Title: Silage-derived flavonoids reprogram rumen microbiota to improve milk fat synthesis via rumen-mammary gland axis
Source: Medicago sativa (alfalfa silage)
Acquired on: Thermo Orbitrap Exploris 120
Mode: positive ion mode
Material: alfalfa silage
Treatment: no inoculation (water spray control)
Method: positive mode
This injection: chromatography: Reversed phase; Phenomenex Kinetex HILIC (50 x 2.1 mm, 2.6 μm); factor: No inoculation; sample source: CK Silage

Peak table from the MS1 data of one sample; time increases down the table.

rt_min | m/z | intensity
3.83 | 239.1253 | 5.7e6
3.83 | 635.4155 | 3.3e6
3.83 | 369.3148 | 2.8e6
3.83 | 249.1848 | 2.5e6
3.83 | 217.1434 | 2.3e6
3.83 | 199.1327 | 2.1e6
3.83 | 302.1362 | 1.4e6
3.83 | 479.0975 | 1.3e6
3.83 | 195.1378 | 1.0e7
3.83 | 681.4549 | 7.4e6
3.83 | 213.1484 | 7.1e6
3.83 | 653.4261 | 4.7e6
3.83 | 361.1644 | 3.6e6
3.83 | 397.1624 | 2.2e6
3.83 | 85.1010 | 1.6e6
3.83 | 339.1587 | 1.3e6
3.84 | 379.1750 | 7.8e6
3.84 | 683.4701 | 5.5e6
3.84 | 417.1310 | 3.4e6
3.84 | 255.1953 | 2.8e6
3.84 | 376.2326 | 2.5e6
3.84 | 347.1489 | 2.3e6
3.84 | 177.1272 | 1.6e6
3.84 | 343.1540 | 1.6e6
3.84 | 289.1410 | 1.3e6
3.84 | 421.2213 | 1.3e6
3.84 | 279.2680 | 1.3e6
3.85 | 314.2688 | 4.8e6
3.85 | 811.4478 | 3.9e6
3.85 | 374.2901 | 2.8e6
3.85 | 1045.5214 | 1.5e6
3.85 | 833.4293 | 1.3e6
3.85 | 345.3000 | 2.0e6
3.85 | 173.1170 | 1.6e6
3.85 | 233.1897 | 1.5e6
3.86 | 397.2563 | 7.5e6
3.86 | 329.2322 | 5.8e6
3.86 | 339.2528 | 3.2e6
3.86 | 325.1777 | 2.9e6
3.86 | 223.1691 | 2.3e6
3.86 | 193.1585 | 1.9e6
3.86 | 275.1622 | 1.9e6
3.86 | 327.1933 | 1.4e6
3.87 | 356.2793 | 9.8e6
3.87 | 228.1956 | 8.8e6
3.87 | 286.3103 | 7.6e6
3.87 | 235.2054 | 7.4e6
3.87 | 444.2604 | 7.2e6
3.87 | 289.2373 | 6.5e6
3.87 | 334.2951 | 6.2e6
3.87 | 250.1776 | 5.0e6
3.87 | 347.3156 | 4.1e6
3.87 | 442.3164 | 3.4e6
3.87 | 314.1385 | 3.2e6
3.87 | 375.2740 | 3.0e6
3.87 | 217.1949 | 2.8e6
3.87 | 329.3050 | 2.1e6
3.87 | 571.0871 | 2.0e6
3.87 | 376.2464 | 1.9e6
3.87 | 385.2711 | 1.5e6
3.87 | 378.2614 | 8.5e6
3.87 | 257.1898 | 4.7e6
3.87 | 311.2944 | 3.5e6
3.87 | 361.2344 | 2.9e6
3.87 | 305.1735 | 1.9e6
3.87 | 591.3426 | 1.5e6
3.87 | 203.1639 | 1.2e6
3.88 | 253.1797 | 8.0e6
3.88 | 552.3320 | 4.4e6
3.88 | 518.3480 | 2.9e6
3.88 | 493.3885 | 1.5e6
3.88 | 260.2582 | 3.9e6
3.88 | 199.1480 | 3.7e6
3.88 | 899.4633 | 2.6e6
3.88 | 207.1741 | 1.5e6
3.88 | 287.3137 | 1.4e6
3.89 | 393.2247 | 9.1e6
3.89 | 217.1585 | 7.6e6
3.89 | 310.2088 | 5.0e6
3.89 | 103.0864 | 4.3e6
3.89 | 372.2743 | 4.0e6
3.89 | 439.3570 | 3.2e6
3.89 | 292.2267 | 2.9e6
3.89 | 76.0392 | 2.5e6
3.89 | 308.2213 | 2.4e6
3.89 | 416.2458 | 2.3e6
3.89 | 74.0600 | 1.7e6
3.89 | 311.1834 | 1.5e6
3.89 | 239.1792 | 1.4e6
3.89 | 375.1799 | 1.3e6
3.89 | 410.2174 | 1.3e6
3.89 | 482.2543 | 1.3e6
3.89 | 446.2761 | 9.5e6
3.89 | 277.1408 | 6.2e6
3.89 | 959.5199 | 4.8e6
3.89 | 255.1589 | 3.5e6
3.89 | 310.2373 | 2.9e6
3.89 | 189.1637 | 2.3e6
3.89 | 415.1727 | 2.2e6
3.89 | 673.3924 | 2.1e6
3.89 | 974.4951 | 1.8e6
3.89 | 389.1229 | 1.8e6
3.89 | 457.3318 | 1.8e6
3.89 | 981.5035 | 1.7e6
3.89 | 651.4098 | 1.7e6
3.89 | 633.3986 | 1.7e6
3.89 | 503.3366 | 1.6e6
3.89 | 230.1750 | 1.4e6
3.89 | 533.3813 | 1.3e6
3.89 | 409.1991 | 1.3e6
3.90 | 223.1326 | 1.4e6
3.90 | 615.3877 | 1.3e6
3.91 | 381.1889 | 1.7e6
3.91 | 269.1747 | 1.6e6
3.91 | 425.2516 | 1.5e6
3.91 | 207.1378 | 4.3e6
3.91 | 511.1936 | 3.1e6
3.91 | 325.2736 | 2.3e6
3.91 | 263.1253 | 2.2e6
3.91 | 225.1483 | 2.1e6
3.91 | 406.2949 | 1.8e6
3.92 | 464.2989 | 4.6e6
3.92 | 506.2384 | 4.0e6
3.92 | 326.2322 | 2.9e6
3.92 | 383.2558 | 2.6e6
3.92 | 304.2996 | 2.2e6
3.92 | 657.3976 | 1.6e6
3.93 | 273.1847 | 8.6e6
3.93 | 307.2629 | 7.3e6
3.93 | 309.2787 | 7.1e6
3.93 | 273.2575 | 5.0e6
3.93 | 289.2524 | 4.5e6
3.93 | 659.4127 | 4.1e6
3.93 | 347.1619 | 4.1e6
3.93 | 434.3838 | 3.8e6
3.93 | 327.2894 | 2.8e6
3.93 | 271.1691 | 2.0e6
3.93 | 478.3373 | 1.8e6
3.93 | 559.3627 | 1.7e6
3.93 | 431.2646 | 1.5e6
3.93 | 837.4594 | 1.3e6
3.93 | 345.1461 | 2.1e6
3.93 | 324.2161 | 1.9e6
3.94 | 957.5054 | 3.2e6
3.94 | 493.1832 | 2.6e6
3.94 | 488.2279 | 2.5e6
3.94 | 691.4027 | 2.2e6
3.94 | 355.1536 | 2.2e6
3.94 | 922.4791 | 1.7e6
3.94 | 686.4482 | 1.4e6
3.94 | 936.4941 | 2.8e6
3.94 | 661.4278 | 2.6e6
3.94 | 495.1990 | 2.0e6
3.94 | 490.2437 | 1.7e6
3.94 | 371.2197 | 1.5e6
3.94 | 498.2829 | 1.4e6
3.94 | 979.4906 | 1.3e6
3.95 | 813.4620 | 3.8e6
3.95 | 318.2055 | 2.9e6
3.95 | 333.2631 | 7.3e6
3.95 | 286.2738 | 4.3e6
3.95 | 268.2635 | 1.9e6
3.96 | 296.2583 | 7.5e6
3.96 | 304.2843 | 7.3e6
3.96 | 660.5768 | 6.2e6
3.96 | 261.1455 | 2.5e6
3.96 | 804.4905 | 2.2e6
3.96 | 448.3264 | 2.0e6
3.96 | 193.1222 | 1.9e6
3.96 | 255.0647 | 1.8e6
3.96 | 658.4887 | 1.7e6
3.96 | 788.4924 | 1.7e6
3.96 | 786.4779 | 1.6e6
3.96 | 835.4442 | 1.5e6
3.96 | 682.4154 | 1.3e6
3.97 | 646.5224 | 8.0e6
3.97 | 687.3712 | 4.5e6
3.97 | 398.2411 | 4.0e6
3.97 | 644.5069 | 3.9e6
3.97 | 388.2693 | 3.3e6
3.97 | 295.1302 | 2.9e6
3.97 | 229.1433 | 2.8e6
3.97 | 658.5606 | 2.8e6
3.97 | 665.3887 | 2.6e6
3.97 | 239.1641 | 2.1e6
3.97 | 791.5772 | 1.5e6
3.97 | 418.3168 | 1.4e6
3.97 | 980.6665 | 1.3e6
3.97 | 629.5465 | 8.6e6
3.97 | 648.5398 | 8.4e6
3.97 | 295.1903 | 5.5e6
3.97 | 363.2502 | 5.3e6
3.97 | 691.5352 | 5.3e6
3.97 | 428.2655 | 4.7e6
3.97 | 376.2594 | 3.9e6
3.97 | 393.2858 | 3.6e6
3.97 | 640.4781 | 3.4e6
3.97 | 642.4919 | 3.3e6
3.97 | 271.1900 | 2.8e6
3.97 | 332.2791 | 2.4e6
3.97 | 647.3792 | 2.4e6
3.97 | 203.1791 | 2.3e6
3.97 | 274.2007 | 2.2e6
3.97 | 321.1669 | 1.9e6
3.97 | 187.1327 | 1.6e6
3.97 | 261.1837 | 1.5e6
3.97 | 826.6768 | 1.4e6
3.97 | 638.5355 | 1.4e6
3.98 | 277.1794 | 8.2e6
3.98 | 686.5196 | 7.7e6
3.98 | 307.2269 | 6.0e6
3.98 | 643.5257 | 5.9e6
3.98 | 688.5350 | 5.3e6
3.98 | 662.5918 | 3.1e6
3.98 | 338.2673 | 3.1e6
3.98 | 656.5460 | 2.9e6
3.98 | 661.5385 | 2.4e6
3.98 | 351.1558 | 2.0e6
3.98 | 790.4368 | 1.4e6
3.98 | 487.3414 | 1.3e6
3.98 | 313.2012 | 1.3e6
3.99 | 811.4471 | 2.0e6
3.99 | 360.2744 | 7.9e6
3.99 | 257.1895 | 7.3e6
3.99 | 672.5397 | 6.2e6
3.99 | 336.2508 | 3.6e6
3.99 | 399.3574 | 3.1e6
3.99 | 607.4207 | 3.0e6
3.99 | 381.2040 | 2.7e6
3.99 | 656.5093 | 1.5e6
3.99 | 121.1222 | 1.4e6
3.99 | 224.1645 | 1.3e6
3.99 | 625.5158 | 1.2e6
4.00 | 645.5413 | 1.0e7
4.00 | 421.3460 | 3.8e6
4.00 | 589.4100 | 3.0e6
4.00 | 308.1935 | 2.8e6
4.00 | 645.3750 | 2.5e6
4.00 | 473.3626 | 1.6e6
4.00 | 325.1620 | 1.4e6
4.00 | 671.5591 | 1.4e6
4.00 | 657.5072 | 1.9e6
4.01 | 347.1619 | 3.7e6
4.01 | 253.1412 | 3.2e6
4.01 | 660.5372 | 2.7e6
4.01 | 231.1591 | 1.7e6
4.01 | 317.3067 | 1.4e6
4.01 | 475.3780 | 1.3e6
4.02 | 342.2274 | 2.9e6
4.02 | 639.3871 | 2.0e6
4.02 | 329.2520 | 1.8e6
4.02 | 288.2533 | 7.6e6
4.02 | 352.2459 | 7.2e6
4.02 | 351.1940 | 3.0e6
4.02 | 615.3876 | 1.4e6
4.02 | 1045.5207 | 1.4e6
4.03 | 299.1639 | 4.6e6
4.03 | 380.2772 | 3.1e6
4.03 | 673.3922 | 3.1e6
4.03 | 209.1535 | 1.8e6
4.03 | 243.1017 | 1.4e6
4.03 | 629.2609 | 1.3e6
4.03 | 673.5748 | 1.2e6
4.03 | 261.1121 | 3.7e6
4.03 | 633.3984 | 2.4e6
4.03 | 183.1377 | 2.3e6
4.03 | 448.2916 | 2.3e6
4.03 | 651.4100 | 2.1e6
4.03 | 284.2949 | 1.7e6
4.03 | 757.5939 | 1.6e6
4.04 | 85.0759 | 6.8e6
4.04 | 670.5246 | 2.8e6
4.04 | 317.1746 | 2.7e6
4.04 | 424.3056 | 2.5e6
4.04 | 993.4658 | 2.2e6
4.05 | 971.4842 | 4.8e6
4.05 | 464.2982 | 4.3e6
4.05 | 321.2039 | 3.0e6
4.05 | 490.3320 | 3.0e6
4.05 | 319.1876 | 2.0e6
4.05 | 663.3733 | 1.6e6
4.05 | 368.2494 | 1.5e6
4.05 | 259.1665 | 1.3e6
4.05 | 283.0599 | 4.8e6
4.05 | 345.2632 | 3.6e6
4.05 | 469.3314 | 2.4e6
4.05 | 361.1984 | 2.0e6
4.05 | 817.3975 | 1.6e6
4.06 | 327.2531 | 2.5e6
4.06 | 583.2553 | 1.9e6
4.06 | 645.3636 | 1.6e6
4.06 | 376.2107 | 1.3e6
4.07 | 276.2322 | 2.2e6
4.07 | 362.2316 | 2.0e6
4.07 | 265.1407 | 1.9e6
4.07 | 671.3767 | 1.8e6
4.07 | 366.2626 | 1.4e6
4.07 | 339.2164 | 1.5e6
4.07 | 384.2141 | 1.3e6
4.08 | 363.2144 | 3.3e6
4.08 | 369.1801 | 2.3e6
4.08 | 470.3406 | 2.0e6
4.08 | 594.4001 | 1.8e6
4.08 | 1059.5005 | 1.2e6
4.09 | 603.4256 | 5.4e6
4.09 | 368.2397 | 4.2e6
4.09 | 410.2512 | 2.9e6
4.09 | 364.2255 | 2.3e6
4.09 | 458.3704 | 2.2e6
4.09 | 323.1843 | 2.2e6
4.09 | 409.2928 | 1.5e6
4.09 | 350.2101 | 1.2e6
4.09 | 425.3778 | 4.1e6
4.09 | 599.3556 | 2.4e6
4.09 | 411.3083 | 1.3e6
4.10 | 367.2456 | 1.0e7
4.10 | 619.4205 | 9.1e6
4.10 | 309.2422 | 4.1e6
4.10 | 498.2826 | 1.9e6
4.10 | 611.5360 | 1.5e6
4.10 | 362.3051 | 1.4e6
4.10 | 288.2897 | 1.3e6
4.10 | 358.2577 | 1.3e6
4.10 | 339.1571 | 1.2e6
4.10 | 390.2856 | 1.2e6
4.10 | 358.2951 | 6.7e6
4.10 | 672.4684 | 5.6e6
4.10 | 314.3418 | 5.1e6
4.10 | 847.4083 | 4.2e6
4.10 | 221.1535 | 3.6e6
4.10 | 380.2766 | 3.2e6
4.10 | 362.2898 | 3.2e6
4.10 | 400.3422 | 2.4e6
4.10 | 629.5464 | 2.2e6
4.10 | 443.3886 | 2.1e6
4.10 | 227.1640 | 1.9e6
4.10 | 436.3177 | 1.5e6
4.11 | 282.2790 | 5.0e6
4.11 | 391.2087 | 1.3e6
4.12 | 471.3469 | 9.1e6
4.12 | 301.2371 | 3.6e6
4.12 | 253.1410 | 2.4e6
4.12 | 453.3362 | 2.2e6
4.12 | 323.2208 | 5.4e6
4.12 | 249.1096 | 3.9e6
4.12 | 233.1535 | 1.8e6
4.12 | 353.2095 | 1.5e6
4.12 | 211.1691 | 1.4e6
4.12 | 231.1590 | 1.3e6
4.12 | 498.2467 | 1.3e6
4.13 | 315.2531 | 7.0e6
4.13 | 674.5565 | 6.9e6
4.13 | 672.5411 | 6.1e6
4.13 | 400.3056 | 4.2e6
4.13 | 103.0864 | 3.9e6
4.13 | 656.5459 | 3.8e6
4.13 | 325.2366 | 3.6e6
4.13 | 191.1429 | 2.7e6
4.13 | 329.1725 | 2.6e6
4.13 | 312.2898 | 2.6e6
4.13 | 476.2648 | 1.7e6
4.13 | 714.4936 | 1.5e6
4.13 | 358.2350 | 1.4e6
4.13 | 627.2816 | 8.9e6
4.13 | 241.1797 | 8.4e6
4.13 | 285.2423 | 2.8e6
4.13 | 732.5044 | 2.3e6
4.13 | 267.1953 | 2.2e6
4.13 | 303.2529 | 1.3e6
4.14 | 415.2116 | 9.3e6
4.14 | 395.2195 | 9.2e6
4.14 | 432.2382 | 6.7e6
4.14 | 320.2583 | 5.8e6
4.14 | 437.1934 | 4.7e6
4.14 | 453.1677 | 2.5e6
4.14 | 730.4889 | 2.3e6
4.14 | 201.1484 | 2.2e6
4.14 | 458.2543 | 1.7e6
4.15 | 517.3866 | 6.7e6
4.15 | 360.2513 | 2.5e6
4.15 | 304.2353 | 1.6e6
4.15 | 388.3056 | 1.5e6
4.15 | 299.2579 | 1.4e6
4.15 | 281.2110 | 8.1e6
4.15 | 319.1879 | 5.3e6
4.15 | 281.2475 | 3.4e6
4.15 | 263.2370 | 3.1e6
4.15 | 297.2059 | 2.8e6
4.15 | 317.2695 | 2.7e6
4.15 | 689.4597 | 1.4e6
4.16 | 279.1953 | 3.7e6
4.16 | 330.3004 | 1.9e6
4.16 | 354.3364 | 1.8e6
4.17 | 345.2037 | 5.9e6
4.17 | 321.2059 | 3.2e6
4.17 | 472.2332 | 2.3e6
4.17 | 355.1539 | 2.0e6
4.17 | 224.1646 | 1.5e6
4.17 | 305.2111 | 8.7e6
4.17 | 350.2301 | 7.0e6
